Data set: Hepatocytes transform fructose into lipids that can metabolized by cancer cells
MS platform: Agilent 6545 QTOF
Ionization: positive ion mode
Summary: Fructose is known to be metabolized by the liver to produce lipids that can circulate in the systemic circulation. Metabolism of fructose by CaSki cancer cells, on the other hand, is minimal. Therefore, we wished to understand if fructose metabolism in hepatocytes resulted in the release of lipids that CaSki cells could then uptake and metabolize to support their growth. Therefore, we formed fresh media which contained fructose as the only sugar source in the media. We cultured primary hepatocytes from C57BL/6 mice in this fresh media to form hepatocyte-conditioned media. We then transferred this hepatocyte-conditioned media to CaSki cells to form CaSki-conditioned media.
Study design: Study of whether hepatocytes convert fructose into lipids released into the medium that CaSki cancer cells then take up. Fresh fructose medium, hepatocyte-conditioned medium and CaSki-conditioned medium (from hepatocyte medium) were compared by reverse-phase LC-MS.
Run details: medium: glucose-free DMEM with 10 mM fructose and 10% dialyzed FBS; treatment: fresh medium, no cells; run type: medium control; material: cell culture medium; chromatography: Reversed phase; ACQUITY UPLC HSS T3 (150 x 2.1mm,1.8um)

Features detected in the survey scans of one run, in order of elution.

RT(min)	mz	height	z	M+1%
19.99	150.1	4.8e2	-	-
19.99	264.9	3.2e2	-	-
19.99	590.5	3.0e2	-	-
20.02	766.6	2.4e2	-	-
20.03	766.6	3.1e2	-	-
20.05	716.4	3.7e2	-	-
20.07	748.5	3.1e2	-	-
20.11	563.4	3.8e2	-	-
20.14	685.4	2.9e2	-	-
20.22	685.4	2.7e2	-	-
20.27	284.3	3.4e2	-	-
20.27	304.3	3.1e2	-	-
20.36	216.9	6.2e2	-	-
20.36	700.4	2.9e2	-	-
20.40	685.4	3.5e2	-	-
20.41	304.3	3.6e2	-	-
20.43	694.7	5.7e2	-	-
20.44	616.6	5.5e2	-	-
20.45	748.5	3.3e2	-	-
20.46	716.4	3.2e2	-	-
20.48	594.6	3.5e2	-	-
20.50	752.6	2.6e2	-	-
20.57	484.4	4.3e2	-	-
20.60	529.5	6.4e2	-	-
20.60	666.6	3.7e2	-	-
20.60	936.6	2.7e2	-	-
20.64	288.9	5.5e2	-	-
20.65	579.5	3.6e2	-	-
20.65	615.6	3.1e2	-	-
20.65	704.5	4.2e2	-	-
20.65	284.3	3.1e2	-	-
20.66	614.6	3.6e2	-	-
20.70	748.5	3.4e2	-	-
20.75	243.9	3.4e2	-	-
20.76	792.6	5.1e2	-	-
20.76	785.2	2.9e2	-	-
20.76	864.5	2.6e2	-	-
20.79	304.3	3.5e2	-	-
20.79	722.5	2.8e2	-	-
20.79	220.9	4.6e2	-	-
20.79	936.6	2.8e2	-	-
20.92	727.6	3.9e2	-	-
20.95	703.6	5.9e2	-	-
20.97	752.6	3.2e2	-	-
20.99	624.6	4.2e2	-	-
20.99	576.5	5.4e2	-	-
20.99	716.4	3.7e2	-	-
21.00	892.5	3.5e2	-	-
21.01	597.5	3.2e2	-	-
21.02	936.6	3.2e2	-	-
21.03	284.3	3.5e2	-	-
21.04	744.5	3.5e2	-	-
21.04	700.4	2.6e2	-	-
21.05	722.5	5.3e2	-	-
21.08	663.5	5.3e2	-	-
21.08	908.6	3.0e2	-	-
21.08	723.5	3.0e2	-	-
21.09	440.4	2.7e2	-	-
21.13	728.5	4.2e2	-	-
21.14	748.5	3.5e2	-	-
21.15	284.3	2.9e2	-	-
21.16	624.6	3.0e2	-	-
21.16	304.3	2.9e2	-	-
21.18	700.4	2.5e2	-	-
21.21	728.6	4.8e2	-	-
21.22	744.6	5.9e2	-	-
21.22	766.5	3.0e2	-	-
21.29	484.4	3.6e2	-	-
21.30	719.5	2.6e2	-	-
21.31	768.7	5.7e2	-	-
21.31	698.6	3.7e2	-	-
21.32	766.6	4.6e2	1	59
21.33	369.4	5.0e2	-	-
21.33	701.5	3.5e2	-	-
21.33	159.0	2.8e2	-	-
21.34	748.5	3.7e2	-	-
21.35	820.6	5.0e2	-	-
21.38	672.4	3.2e2	-	-
21.38	284.3	3.1e2	-	-
21.39	440.4	3.6e2	-	-
21.40	820.6	4.2e2	-	-
21.40	821.6	3.8e2	-	-
21.41	936.6	2.9e2	-	-
21.41	663.5	2.9e2	-	-
21.49	220.9	4.2e2	-	-
21.51	936.6	2.5e2	-	-
21.52	216.9	4.5e2	-	-
21.63	220.9	3.2e2	-	-
21.65	936.6	2.9e2	-	-
21.70	716.4	4.0e2	-	-
21.70	792.6	3.0e2	-	-
21.76	748.5	3.6e2	-	-
21.78	284.3	3.6e2	-	-
21.78	936.6	3.2e2	-	-
21.84	484.4	5.4e2	-	-
21.90	783.6	3.8e2	-	-
22.04	383.3	5.0e2	-	-
22.06	440.4	3.3e2	-	-
22.15	304.3	2.8e2	-	-
22.17	738.7	4.9e2	-	-
